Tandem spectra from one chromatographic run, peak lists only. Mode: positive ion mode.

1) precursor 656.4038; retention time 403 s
133.0856 / 1%,
177.1129 / 2%,
200.9536 / 1%,
307.2615 / 5%,
308.2717 / 1%,
599.3381 / 2%,
656.4045 / 100%

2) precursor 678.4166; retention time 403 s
200.9546 / 4%,
307.2666 / 4%,
308.2735 / 2%,
612.3779 / 2%,
613.3848 / 2%,
678.4152 / 100%

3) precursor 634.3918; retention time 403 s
81.0725 / 1%,
95.0857 / 1%,
109.1021 / 1%,
226.9535 / 2%,
307.2659 / 3%,
308.2665 / 1%,
320.8260 / 1%,
372.1694 / 1%,
568.3486 / 3%,
568.8599 / 1%,
631.3797 / 2%,
634.3900 / 100%

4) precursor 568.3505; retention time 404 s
107.0829 / 1%,
133.0849 / 1%,
135.1160 / 1%,
158.9649 / 1%,
307.2626 / 5%,
371.1652 / 2%,
372.1635 / 1%,
502.3051 / 1%,
502.8141 / 1%,
511.3059 / 2%,
565.3439 / 2%,
568.3508 / 100%

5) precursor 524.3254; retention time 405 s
81.0687 / 1%,
95.0869 / 2%,
123.1180 / 1%,
133.0881 / 2%,
262.9255 / 2%,
307.2636 / 9%,
308.2644 / 2%,
467.2610 / 1%,
521.3118 / 3%,
524.3246 / 100%

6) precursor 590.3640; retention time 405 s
82.9444 / 2%,
95.0862 / 3%,
133.0855 / 3%,
140.0680 / 4%,
249.1547 / 2%,
307.2626 / 7%,
308.2722 / 3%,
524.3288 / 3%,
587.3517 / 3%,
590.3632 / 100%

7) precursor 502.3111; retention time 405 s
69.0700 / 3%,
89.0600 / 4%,
128.9532 / 3%,
196.0850 / 3%,
307.2633 / 10%,
502.3111 / 100%

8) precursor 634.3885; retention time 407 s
226.9508 / 4%,
307.2579 / 3%,
630.4384 / 6%,
631.4312 / 36%,
631.8835 / 2%,
632.4260 / 8%,
634.3891 / 100%

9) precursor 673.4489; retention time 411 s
200.9513 / 7%,
216.9230 / 5%,
227.1991 / 4%,
607.3635 / 4%,
607.8571 / 4%,
673.4478 / 100%

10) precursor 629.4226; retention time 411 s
158.9631 / 4%,
226.9543 / 5%,
227.1983 / 5%,
563.3339 / 4%,
585.3478 / 3%,
629.4215 / 100%

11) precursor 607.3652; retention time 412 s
133.0845 / 3%,
200.9486 / 2%,
227.1974 / 6%,
308.2674 / 2%,
541.8322 / 3%,
607.3645 / 100%

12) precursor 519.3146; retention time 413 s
227.2000 / 9%,
228.2021 / 1%,
453.2741 / 1%,
453.7767 / 1%,
516.3077 / 1%,
519.3136 / 100%

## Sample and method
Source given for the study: Marine Sediment
Mass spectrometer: impact
Sample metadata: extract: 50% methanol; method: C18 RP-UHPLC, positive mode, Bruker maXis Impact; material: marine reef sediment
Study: SEED Sediment Samples Dec 2018
